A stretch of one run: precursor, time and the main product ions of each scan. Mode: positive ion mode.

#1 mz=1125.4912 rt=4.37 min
# mz, I(rel)
455.2072, 100
385.2017, 78
473.2179, 55
491.2286, 43
427.2126, 36
515.2286, 36
325.1803, 35
431.2069, 33
409.2018, 30
437.1963, 29
456.2105, 29
353.1749, 28
449.2179, 25
413.1959, 25

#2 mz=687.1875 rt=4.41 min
# mz, I(rel)
687.1884, 100
643.1980, 80
645.1949, 52
561.0826, 34
644.2006, 29
563.0812, 20
562.0798, 16
646.1974, 16
560.0751, 16
533.0889, 10
517.0942, 10
398.2417, 9
647.1899, 8
535.0858, 7

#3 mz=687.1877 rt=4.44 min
# mz, I(rel)
643.1981, 100
687.1872, 99
645.1932, 56
644.2016, 37
561.0813, 34
563.0834, 25
562.0771, 23
646.1982, 19
533.0854, 17
398.2408, 16
647.1872, 14
560.0798, 14
505.0901, 13
429.2275, 13

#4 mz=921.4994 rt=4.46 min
# mz, I(rel)
401.2325, 100
383.2225, 51
341.1751, 29
402.2359, 26
311.2007, 23
384.2253, 12
341.2086, 11
359.1859, 10
365.2112, 9
355.2261, 8
329.2109, 8
339.1956, 7
283.2062, 7
342.1782, 7

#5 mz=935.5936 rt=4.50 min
# mz, I(rel)
417.2272, 100
419.2076, 41
935.5929, 39
357.2068, 32
477.2491, 28
418.2321, 24
313.1800, 23
822.5084, 23
399.2192, 18
329.2105, 17
310.2122, 17
385.2364, 15
315.1954, 14
291.0870, 13

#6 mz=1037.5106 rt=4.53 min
# mz, I(rel)
417.2277, 100
399.2170, 80
381.2068, 40
357.2061, 39
441.2277, 28
418.2312, 26
313.1800, 23
400.2205, 21
339.1960, 20
299.2007, 19
477.2494, 19
327.1956, 15
329.2120, 14
353.2115, 13

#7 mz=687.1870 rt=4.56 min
# mz, I(rel)
643.1974, 100
687.1878, 91
645.1937, 69
561.0821, 43
644.2010, 37
563.0801, 28
646.1976, 20
562.0798, 17
560.0751, 16
517.0923, 13
429.2296, 12
533.0872, 11
505.0908, 10
519.0872, 10

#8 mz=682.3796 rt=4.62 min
# mz, I(rel)
258.0757, 100
568.3271, 41
522.3228, 29
192.0649, 23
569.3300, 17
259.0801, 17
260.0910, 15
550.3160, 11
230.0822, 8
523.3255, 8
349.2741, 7
283.2631, 5
540.3331, 5
586.3384, 4

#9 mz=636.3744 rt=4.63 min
# mz, I(rel)
258.0761, 100
290.1018, 68
294.1115, 37
259.0807, 20
192.0645, 18
600.3558, 12
291.1058, 12
568.3321, 12
522.3229, 12
123.0428, 10
230.0828, 10
193.0694, 10
260.0880, 10
224.0911, 9

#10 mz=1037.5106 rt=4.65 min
# mz, I(rel)
459.2384, 100
357.2068, 83
339.1958, 78
441.2270, 69
423.2167, 61
359.2234, 49
460.2382, 31
442.2305, 22
395.2222, 19
399.1834, 18
424.2187, 18
358.2092, 17
399.2151, 17
340.2008, 15

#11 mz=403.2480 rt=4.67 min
# mz, I(rel)
171.1163, 100
343.1915, 83
97.1010, 78
159.1162, 75
273.1487, 70
185.1314, 69
173.1313, 68
385.2382, 68
133.1004, 67
161.1327, 58
287.1267, 54
107.0851, 52
135.1153, 52
183.1158, 52

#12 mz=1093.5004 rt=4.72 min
# mz, I(rel)
475.2328, 100
439.2121, 45
499.2325, 37
415.2114, 36
387.2171, 32
457.2226, 29
476.2358, 27
337.1800, 13
500.2364, 13
440.2146, 12
416.2152, 11
327.1964, 11
397.2001, 10
285.1852, 8

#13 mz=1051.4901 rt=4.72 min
# mz, I(rel)
475.2338, 100
415.2114, 37
457.2208, 35
387.2173, 34
476.2353, 25
397.2017, 15
439.2129, 14
327.1942, 14
477.2346, 13
355.1910, 13
285.1841, 13
416.2152, 12
257.1519, 12
458.2286, 10

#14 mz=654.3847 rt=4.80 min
# mz, I(rel)
258.0763, 100
290.1028, 85
568.3277, 43
192.0656, 42
522.3220, 40
224.0913, 37
600.3554, 37
260.0920, 18
259.0797, 18
291.1053, 14
601.3547, 14
569.3301, 14
292.1158, 13
523.3242, 13

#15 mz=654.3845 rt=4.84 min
# mz, I(rel)
258.0764, 100
290.1026, 57
568.3304, 29
192.0655, 27
600.3537, 25
522.3235, 22
259.0790, 21
209.0772, 19
601.3635, 19
224.0940, 18
260.0860, 15
291.1073, 14
123.0415, 13
137.0564, 13

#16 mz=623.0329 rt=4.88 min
# mz, I(rel)
623.0317, 100
540.0055, 89
477.9896, 31
558.0176, 25
393.9709, 20
475.9913, 19
455.9895, 15
415.9725, 12
413.9771, 12
541.0071, 8
331.9550, 7
559.0215, 6
457.9843, 6
289.9440, 5

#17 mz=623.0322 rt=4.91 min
# mz, I(rel)
623.0328, 100
540.0084, 70
558.0189, 24
477.9915, 24
455.9868, 16
475.9919, 15
413.9746, 12
331.9526, 10
541.0089, 10
393.9702, 8
415.9708, 6
289.9426, 5
478.9856, 5
457.9869, 4

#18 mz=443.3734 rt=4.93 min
# mz, I(rel)
227.1059, 100
95.0858, 96
339.1950, 88
109.0998, 82
255.1358, 73
81.0701, 59
311.1993, 58
121.1000, 58
135.1162, 57
283.2048, 54
123.1165, 53
321.1855, 50
253.1575, 48
157.1006, 47

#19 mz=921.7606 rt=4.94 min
# mz, I(rel)
425.3632, 100
407.3519, 47
379.3583, 43
426.3667, 21
408.3545, 16
380.3616, 12
361.3473, 11
109.1016, 10
583.2538, 9
483.3655, 9
443.3706, 8
123.1155, 6
427.3752, 6
141.1265, 5

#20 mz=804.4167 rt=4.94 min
# mz, I(rel)
258.0758, 100
568.3268, 55
522.3209, 29
569.3306, 22
260.0918, 17
192.0650, 17
259.0797, 16
586.3397, 14
276.0880, 13
550.3157, 11
540.3312, 11
523.3253, 10
604.3502, 9
230.0813, 7

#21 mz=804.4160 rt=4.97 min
# mz, I(rel)
258.0763, 100
568.3250, 18
259.0786, 17
276.0861, 11
522.3226, 10
586.3358, 9
604.3492, 7
192.0662, 6
540.3324, 6
165.0536, 6
569.3349, 5
283.2623, 5
260.0868, 4
440.1349, 4

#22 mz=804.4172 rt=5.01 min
# mz, I(rel)
419.2780, 100
258.0767, 99
361.2731, 82
409.2197, 29
411.1992, 25
379.2849, 25
343.2674, 24
409.1826, 24
420.2806, 23
568.3247, 22
404.3065, 18
407.2397, 17
411.1690, 16
362.2768, 15

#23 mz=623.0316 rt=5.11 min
# mz, I(rel)
623.0335, 100
540.0052, 69
477.9893, 30
558.0162, 27
475.9955, 20
393.9707, 15
455.9873, 13
415.9730, 10
541.0085, 9
413.9746, 8
192.0656, 8
574.3687, 7
606.3994, 7
224.0927, 7

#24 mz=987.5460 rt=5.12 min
# mz, I(rel)
334.1773, 100
445.2460, 62
346.1782, 40
461.2411, 37
638.3865, 36
446.2499, 29
335.1813, 24
524.2518, 24
516.2820, 19
360.1911, 17
376.1903, 14
362.1696, 13
539.3122, 13
558.2890, 12

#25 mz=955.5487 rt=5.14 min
# mz, I(rel)
445.2452, 100
300.1915, 94
346.1751, 72
360.1921, 58
542.2986, 51
624.3720, 47
841.4844, 31
482.2984, 29
397.2437, 25
446.2472, 24
199.1083, 20
347.1814, 18
261.1227, 17
301.1961, 17

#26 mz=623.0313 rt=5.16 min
# mz, I(rel)
623.0343, 100
540.0062, 77
477.9903, 25
558.0150, 24
393.9691, 19
475.9923, 14
455.9904, 11
331.9542, 8
415.9695, 8
289.9456, 7
541.0110, 7
413.9769, 7
351.9623, 5
123.0420, 5

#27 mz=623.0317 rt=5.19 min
# mz, I(rel)
623.0317, 100
540.0059, 79
477.9886, 31
558.0161, 26
393.9702, 15
475.9909, 14
455.9897, 13
413.9767, 12
415.9733, 8
331.9530, 6
541.0135, 6
289.9445, 5
137.0583, 5
373.9630, 5

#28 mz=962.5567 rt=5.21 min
# mz, I(rel)
445.2450, 100
300.1920, 71
346.1769, 65
360.1915, 41
841.4832, 39
446.2466, 35
542.2995, 32
638.3860, 30
482.2970, 27
199.1076, 21
277.1564, 20
397.2453, 17
543.2969, 17
639.3883, 16

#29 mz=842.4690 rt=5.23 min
# mz, I(rel)
842.4698, 100
412.1762, 17
368.1860, 11
796.4650, 10
798.4777, 9
286.0712, 8
350.1758, 6
824.4593, 6
780.4692, 5
797.4684, 5
454.1869, 5
410.1970, 4
413.1806, 4
752.4738, 4

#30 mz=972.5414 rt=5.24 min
# mz, I(rel)
346.1766, 100
334.1771, 100
445.2445, 93
528.2815, 47
638.3878, 44
446.2470, 26
841.4838, 24
347.1783, 22
335.1800, 21
199.1085, 20
516.2811, 19
443.2280, 19
529.2847, 16
397.2479, 16

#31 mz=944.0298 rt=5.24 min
# mz, I(rel)
263.1391, 100
445.2455, 59
346.1762, 53
638.3879, 33
360.1935, 19
446.2485, 19
397.2450, 14
639.3912, 14
841.4781, 13
264.1425, 13
539.3211, 11
542.2988, 10
199.1088, 10
756.4340, 9

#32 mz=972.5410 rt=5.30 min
# mz, I(rel)
334.1768, 100
445.2448, 91
346.1759, 53
360.1926, 50
542.2991, 42
624.3758, 38
841.4812, 25
199.1071, 23
446.2499, 23
397.2466, 21
516.2837, 21
539.3198, 18
756.4319, 17
457.2495, 17

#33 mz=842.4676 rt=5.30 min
# mz, I(rel)
842.4695, 100
229.1232, 10
796.4657, 10
824.4597, 10
368.1866, 8
798.4810, 8
412.1747, 8
417.2262, 7
797.4647, 7
752.4788, 7
781.4724, 7
185.1312, 6
825.4603, 6
780.4656, 5

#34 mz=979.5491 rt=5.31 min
# mz, I(rel)
334.1765, 100
445.2450, 81
346.1769, 50
360.1920, 42
542.2981, 37
638.3880, 36
516.2818, 25
446.2490, 21
841.4822, 20
335.1795, 19
397.2454, 16
639.3912, 13
199.1078, 13
539.3189, 12

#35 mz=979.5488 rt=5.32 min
# mz, I(rel)
334.1767, 100
445.2451, 85
346.1766, 56
360.1924, 44
638.3885, 38
542.2979, 32
446.2484, 23
516.2826, 21
335.1795, 18
841.4822, 18
397.2450, 16
199.1078, 16
539.3196, 15
639.3926, 14

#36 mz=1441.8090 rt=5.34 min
# mz, I(rel)
445.2440, 100
346.1739, 30
841.4821, 29
638.3877, 29
397.2456, 26
842.4793, 24
1082.6279, 24
1083.6332, 22
446.2485, 22
912.5143, 22
756.4254, 17
983.5557, 17
757.4291, 17
984.5584, 13

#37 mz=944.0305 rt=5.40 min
# mz, I(rel)
277.1552, 100
445.2455, 58
346.1753, 40
624.3725, 30
360.1909, 21
278.1576, 18
446.2480, 16
542.2980, 16
199.1082, 16
841.4841, 15
397.2456, 11
625.3782, 11
347.1787, 10
318.1801, 9

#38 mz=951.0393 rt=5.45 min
# mz, I(rel)
277.1550, 100
445.2449, 68
346.1768, 44
638.3872, 33
360.1918, 20
446.2475, 18
278.1586, 16
199.1084, 15
639.3901, 12
397.2466, 11
841.4835, 11
539.3174, 10
542.2978, 10
347.1781, 9

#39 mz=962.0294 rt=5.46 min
# mz, I(rel)
445.2460, 100
334.1763, 68
346.1769, 50
360.1909, 39
608.3785, 37
277.1548, 31
542.2969, 31
446.2485, 28
381.2514, 23
840.4271, 21
516.2839, 21
199.1078, 17
347.1785, 17
335.1793, 14

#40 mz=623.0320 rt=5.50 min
# mz, I(rel)
623.0314, 100
540.0048, 79
477.9892, 31
558.0177, 26
475.9921, 16
393.9688, 13
455.9885, 12
331.9552, 8
413.9780, 8
541.0095, 8
415.9741, 8
351.9637, 5
123.0408, 5
349.9671, 5

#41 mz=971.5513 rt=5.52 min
# mz, I(rel)
334.1763, 100
445.2446, 92
346.1759, 66
622.3924, 49
360.1921, 40
542.2979, 33
381.2491, 24
516.2819, 23
446.2477, 22
825.4872, 21
335.1817, 20
199.1077, 18
623.3954, 18
523.3216, 17

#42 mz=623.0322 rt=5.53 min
# mz, I(rel)
623.0314, 100
540.0063, 77
477.9891, 27
558.0158, 25
393.9679, 16
475.9959, 14
455.9859, 13
541.0129, 10
413.9781, 9
415.9735, 8
331.9542, 8
351.9611, 7
289.9428, 5
353.9556, 4

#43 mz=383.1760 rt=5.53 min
# mz, I(rel)
339.1958, 100
213.0907, 78
321.1855, 63
257.0807, 54
173.0594, 38
229.0862, 30
340.1996, 25
201.0904, 23
341.1762, 17
322.1888, 16
239.0703, 16
254.0940, 14
214.0964, 13
241.0857, 11

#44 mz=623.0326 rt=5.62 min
# mz, I(rel)
623.0321, 100
540.0045, 71
477.9903, 27
558.0173, 22
393.9702, 17
455.9867, 15
475.9959, 14
541.0098, 10
415.9751, 8
413.9772, 6
323.1423, 6
123.0414, 5
331.9504, 5
376.2430, 4

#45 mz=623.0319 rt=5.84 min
# mz, I(rel)
623.0312, 100
540.0050, 85
477.9924, 28
558.0188, 23
475.9912, 15
393.9707, 13
413.9765, 13
455.9879, 12
415.9699, 11
541.0100, 8
331.9577, 6
209.0802, 6
289.9408, 5
351.9587, 5

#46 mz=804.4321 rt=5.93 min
# mz, I(rel)
804.4268, 100
760.4401, 31
714.4382, 27
123.0412, 23
137.0567, 17
255.1212, 14
742.4338, 13
387.1987, 13
267.1210, 13
237.1097, 13
715.4435, 12
632.3229, 12
698.4532, 12
123.0816, 11

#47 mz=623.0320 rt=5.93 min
# mz, I(rel)
623.0303, 100
540.0068, 79
477.9888, 29
558.0161, 27
455.9865, 14
475.9907, 14
393.9717, 13
415.9721, 11
541.0038, 10
413.9786, 10
123.0408, 8
407.2393, 8
457.9819, 7
181.0835, 7

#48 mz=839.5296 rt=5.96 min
# mz, I(rel)
343.2628, 100
361.2742, 85
161.0959, 51
189.0911, 50
411.2153, 41
393.2059, 38
315.2686, 26
123.0405, 25
231.1363, 23
383.2240, 22
365.2112, 20
137.0589, 19
245.1912, 19
344.2653, 18

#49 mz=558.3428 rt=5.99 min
# mz, I(rel)
260.0919, 100
232.0968, 41
278.1033, 21
261.0958, 14
192.0651, 5
233.1028, 5
279.1063, 4
204.0652, 3
181.0821, 3
123.0412, 2

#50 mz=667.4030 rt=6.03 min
# mz, I(rel)
123.0416, 100
667.4005, 72
209.0784, 69
181.0829, 60
137.0585, 58
255.1201, 46
337.1611, 45
195.1007, 45
353.1572, 36
341.1565, 35
309.1322, 34
137.0965, 32
367.1738, 31
267.1212, 28

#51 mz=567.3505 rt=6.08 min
# mz, I(rel)
567.3510, 100
421.2566, 53
297.1670, 47
293.1728, 38
425.2517, 23
279.1569, 13
422.2613, 12
298.1707, 5
294.1760, 5
426.2565, 5
169.0834, 4
280.1607, 3
423.2598, 2
123.0416, 2

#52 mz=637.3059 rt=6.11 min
# mz, I(rel)
581.2443, 100
393.0873, 42
525.1808, 38
337.0235, 32
582.2457, 28
637.3085, 20
123.0404, 12
123.0794, 12
147.1178, 12
526.1910, 11
209.0770, 10
469.1154, 9
295.1507, 9
97.0667, 8

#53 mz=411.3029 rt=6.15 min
# mz, I(rel)
411.3010, 100
393.2890, 17
198.1150, 14
355.2378, 6
267.1848, 6
394.2943, 6
197.1066, 4
211.1220, 3
340.2157, 3
199.1185, 3
356.2408, 3
337.2281, 2
268.1906, 2
225.1382, 2

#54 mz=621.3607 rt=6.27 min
# mz, I(rel)
621.3611, 100
540.0062, 74
477.9924, 22
558.0161, 20
393.9702, 17
415.9728, 14
475.9947, 12
413.9729, 12
331.9557, 10
455.9856, 9
619.4395, 9
521.3093, 7
541.0092, 7
123.0794, 5

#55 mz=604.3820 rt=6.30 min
# mz, I(rel)
604.3822, 100
602.3675, 22
548.3203, 9
546.3046, 3
549.3225, 2
474.2439, 1
197.0791, 1
329.1566, 1
547.3042, 1
492.2603, 1
181.0829, 1
309.2779, 1
550.3357, 1
195.0994, 1

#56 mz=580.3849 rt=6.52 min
# mz, I(rel)
580.3831, 100
302.1740, 34
404.2457, 32
362.2308, 29
122.0970, 20
109.0995, 19
323.1461, 18
123.0417, 17
330.1687, 15
478.3170, 15
237.1093, 15
193.0848, 15
195.0994, 14
348.1877, 14

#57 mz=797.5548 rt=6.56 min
# mz, I(rel)
797.5533, 100
419.2784, 4
779.5482, 3
123.0406, 3
780.5482, 2
137.0569, 2
663.4096, 2
401.2682, 2
577.3518, 1
420.2812, 1
279.1584, 1
195.0991, 1
123.0804, 1
255.1197, 1

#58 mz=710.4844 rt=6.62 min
# mz, I(rel)
376.1395, 100
330.1344, 96
284.1285, 73
302.1384, 72
348.1442, 69
286.1436, 56
386.1986, 44
394.1497, 37
358.1292, 30
404.2072, 29
312.1226, 29
331.1381, 24
358.2028, 24
450.2133, 22

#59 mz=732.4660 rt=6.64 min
# mz, I(rel)
732.4661, 100
730.4511, 44
676.4024, 6
674.3897, 3
677.4053, 3
675.3889, 1
255.1227, 1
602.3347, 1
237.1102, 1

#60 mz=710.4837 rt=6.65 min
# mz, I(rel)
284.1280, 100
358.2013, 77
330.1356, 59
302.1367, 58
386.1960, 52
376.1414, 46
374.1217, 45
256.1308, 44
460.2700, 41
348.1407, 31
286.1453, 30
387.1990, 27
331.1379, 27
137.0569, 25

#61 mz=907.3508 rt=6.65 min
# mz, I(rel)
907.3513, 100
651.4136, 15
209.0775, 12
237.1103, 10
197.0807, 10
181.0846, 9
137.0560, 8
325.1686, 8
267.1226, 8
255.1204, 7
415.1898, 7
283.1129, 7
652.4092, 7
123.0424, 6

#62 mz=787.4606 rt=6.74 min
# mz, I(rel)
787.4593, 100
393.2975, 30
394.3018, 22
413.2656, 17
414.2708, 13
184.0732, 11
415.3011, 9
397.1823, 6
397.2935, 5
399.1976, 4
209.0776, 4
395.3029, 4
167.1056, 3
199.1317, 3

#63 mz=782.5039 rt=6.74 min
# mz, I(rel)
393.2979, 100
413.2662, 55
394.3008, 22
414.2705, 13
301.1409, 4
184.0734, 4
185.1176, 4
199.1321, 4
181.1223, 3
395.3059, 2
167.1066, 2

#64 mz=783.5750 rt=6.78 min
# mz, I(rel)
393.2984, 100
413.2667, 58
394.3017, 22
414.2700, 17
184.0729, 7
301.1437, 6
395.3038, 4
391.2798, 2

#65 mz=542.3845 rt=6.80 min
# mz, I(rel)
262.1437, 100
263.1464, 15
234.1485, 15
206.0811, 7
165.0544, 6
178.0861, 4
137.0579, 3
123.0411, 3
235.1527, 3
181.0830, 2

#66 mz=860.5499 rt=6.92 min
# mz, I(rel)
860.5493, 100
858.5339, 7
804.4849, 3
805.4922, 2
195.1007, 1
123.0415, 1
137.0578, 1

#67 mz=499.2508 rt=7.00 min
# mz, I(rel)
123.0411, 100
237.1081, 78
181.0828, 49
137.0560, 47
209.0767, 46
195.0992, 44
255.1209, 37
123.0796, 34
197.0785, 31
179.0668, 30
122.0955, 29
235.1314, 29
253.1041, 24
295.1513, 24

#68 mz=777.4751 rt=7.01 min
# mz, I(rel)
777.4761, 100
774.5143, 6
721.4117, 5
775.5104, 4
123.0401, 3
197.0766, 3
722.4141, 3
723.4244, 3
279.1561, 2
209.0790, 2
181.0837, 2
255.1176, 2
385.1820, 2
137.0581, 2

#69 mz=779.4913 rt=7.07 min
# mz, I(rel)
779.4893, 100
184.0732, 61
777.4781, 25
255.1209, 13
209.0779, 10
197.0778, 9
123.0400, 9
295.1472, 8
193.0849, 8
211.0922, 8
249.1098, 7
137.0567, 7
223.0924, 6
403.1905, 6

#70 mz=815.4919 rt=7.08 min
# mz, I(rel)
815.4911, 100
199.1319, 8
181.1226, 7
123.0396, 5
200.1370, 4
209.0781, 3
181.0813, 3
125.0951, 3
221.1136, 2
182.1262, 2
139.0718, 2
415.1987, 2
617.3754, 2
255.1238, 2

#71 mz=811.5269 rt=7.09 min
# mz, I(rel)
199.1320, 100
181.1218, 78
123.0410, 40
181.0832, 36
267.1194, 29
255.1206, 28
125.0955, 27
137.0562, 26
200.1351, 25
237.1092, 24
395.1646, 22
379.1713, 21
811.5322, 21
295.1542, 21

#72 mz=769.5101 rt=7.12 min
# mz, I(rel)
333.0977, 100
445.2220, 74
379.1045, 65
315.0859, 60
351.1103, 56
389.1593, 54
269.0836, 54
417.2232, 49
123.0416, 43
371.1469, 43
343.1544, 42
287.0923, 39
767.4725, 28
361.0927, 26

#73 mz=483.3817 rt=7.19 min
# mz, I(rel)
483.3811, 100
122.0950, 16
123.0410, 11
237.1099, 10
181.0825, 9
137.0573, 8
223.0956, 8
209.0787, 7
195.0993, 7
253.1059, 6
239.1265, 6
293.1390, 6
255.1196, 5
235.1323, 5

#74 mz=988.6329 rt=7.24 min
# mz, I(rel)
988.6324, 100
986.6197, 9
181.0842, 2
932.5703, 1
933.5759, 1
137.0562, 1
267.1202, 1
253.1040, 1
195.1019, 1
986.5317, 1
251.1238, 1
239.1249, 1
489.2340, 1
197.0790, 1

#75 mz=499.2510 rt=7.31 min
# mz, I(rel)
123.0407, 100
181.0845, 76
122.0964, 71
237.1105, 71
255.1199, 61
137.0570, 60
195.0985, 59
223.0950, 54
251.1247, 49
209.0780, 47
267.1220, 34
179.1043, 34
295.1530, 32
253.1075, 32

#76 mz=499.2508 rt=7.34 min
# mz, I(rel)
123.0406, 100
237.1113, 81
181.0846, 80
255.1215, 68
195.0992, 54
251.1271, 54
197.0781, 53
137.0566, 52
122.0964, 49
179.1036, 44
179.0669, 42
209.0789, 41
223.0958, 38
295.1526, 37

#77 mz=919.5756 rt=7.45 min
# mz, I(rel)
919.5762, 100
863.5163, 3
123.0416, 1
864.5225, 1
255.1187, 1
499.2487, 1
385.1847, 1
197.0793, 1
209.0789, 1
325.1624, 1
789.4440, 1
251.1237, 1

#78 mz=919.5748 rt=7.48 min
# mz, I(rel)
919.5751, 100
863.5140, 2
137.0569, 1
916.6147, 1
279.1569, 1
864.5093, 1
197.0783, 1
123.0405, 1
313.2755, 1
195.0977, 1
253.1061, 1
917.6077, 1
387.1959, 1
385.1800, 1

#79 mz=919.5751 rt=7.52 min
# mz, I(rel)
919.5758, 100
863.5123, 3
916.6271, 2
181.0824, 2
337.2758, 2
123.0405, 2
209.0789, 2
917.6149, 2
138.0629, 1
137.0558, 1
385.1819, 1
255.1179, 1
917.4583, 1
266.1422, 1

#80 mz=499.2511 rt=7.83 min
# mz, I(rel)
123.0414, 100
181.0837, 65
255.1198, 50
137.0570, 49
237.1096, 45
209.0782, 39
195.0988, 36
499.2529, 35
223.0935, 34
179.0667, 34
183.0626, 34
197.0774, 32
253.1034, 31
193.0850, 30

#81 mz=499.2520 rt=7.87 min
# mz, I(rel)
123.0417, 100
181.0837, 92
255.1197, 77
237.1091, 71
122.0973, 63
197.0781, 60
137.0565, 55
195.0973, 49
193.0839, 45
253.1003, 37
295.1517, 37
223.0965, 36
209.0755, 35
267.1209, 33

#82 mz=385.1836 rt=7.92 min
# mz, I(rel)
255.1207, 100
123.0402, 49
183.0628, 34
181.0829, 30
121.0632, 28
197.0771, 25
137.0565, 18
195.0983, 17
385.1827, 16
256.1255, 15
179.0714, 13
165.0514, 11
311.1490, 10
253.1053, 9

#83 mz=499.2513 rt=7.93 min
# mz, I(rel)
123.0406, 100
181.0824, 71
237.1097, 68
122.0952, 44
179.0675, 37
251.1262, 36
197.0787, 34
253.1067, 33
137.0562, 33
209.0784, 32
295.1481, 31
255.1203, 30
223.0971, 30
235.1304, 30

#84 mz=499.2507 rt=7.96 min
# mz, I(rel)
123.0408, 100
181.0823, 63
255.1203, 54
237.1091, 46
179.1031, 44
122.0957, 43
195.0996, 36
295.1486, 35
183.0633, 35
209.0750, 30
137.0573, 30
293.1403, 27
497.2771, 27
197.0779, 24

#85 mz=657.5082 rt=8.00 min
# mz, I(rel)
657.5071, 100
313.1636, 9
639.4990, 8
255.1209, 7
329.1578, 7
237.1103, 6
209.0794, 6
197.0780, 6
181.0837, 5
137.0567, 5
122.0960, 5
341.1591, 4
195.0970, 4
295.1516, 4

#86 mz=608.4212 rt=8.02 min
# mz, I(rel)
608.4220, 100
605.4246, 11
123.0407, 9
122.0956, 7
606.4258, 6
195.0981, 5
181.0846, 5
351.1758, 5
197.0779, 4
209.0771, 4
237.1092, 4
329.1580, 4
137.0571, 4
323.1436, 4

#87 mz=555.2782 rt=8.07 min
# mz, I(rel)
123.0418, 100
181.0848, 66
237.1109, 58
295.1497, 47
255.1208, 39
253.1047, 38
209.0780, 38
211.0943, 38
195.0996, 35
122.0961, 34
251.1287, 33
221.1153, 30
121.0630, 29
293.1367, 29

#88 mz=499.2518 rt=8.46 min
# mz, I(rel)
181.0830, 100
123.0411, 95
255.1207, 93
237.1097, 68
137.0556, 68
209.0779, 48
195.0995, 47
295.1531, 44
223.0952, 37
235.1299, 35
197.0787, 33
499.2543, 31
177.0878, 29
183.0619, 29

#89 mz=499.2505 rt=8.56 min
# mz, I(rel)
123.0422, 100
181.0846, 60
255.1221, 41
237.1098, 37
195.0993, 33
193.0843, 29
122.0955, 29
209.0780, 29
179.1014, 28
295.1503, 27
369.1912, 25
499.2540, 24
223.0930, 23
163.0737, 22

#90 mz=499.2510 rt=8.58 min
# mz, I(rel)
181.0834, 100
237.1073, 90
123.0430, 79
195.0973, 64
179.0695, 63
209.0780, 62
137.0571, 59
197.0793, 58
121.0619, 50
122.0945, 49
223.0945, 48
255.1204, 46
499.2528, 44
309.1670, 41

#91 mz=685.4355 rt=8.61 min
# mz, I(rel)
685.4352, 100

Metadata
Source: Curreya grandicipis
Instrument: impact HD
Preparation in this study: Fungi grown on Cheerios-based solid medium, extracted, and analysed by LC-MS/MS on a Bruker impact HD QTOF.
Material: fungal culture extract
Medium: Cheerios-based medium
Data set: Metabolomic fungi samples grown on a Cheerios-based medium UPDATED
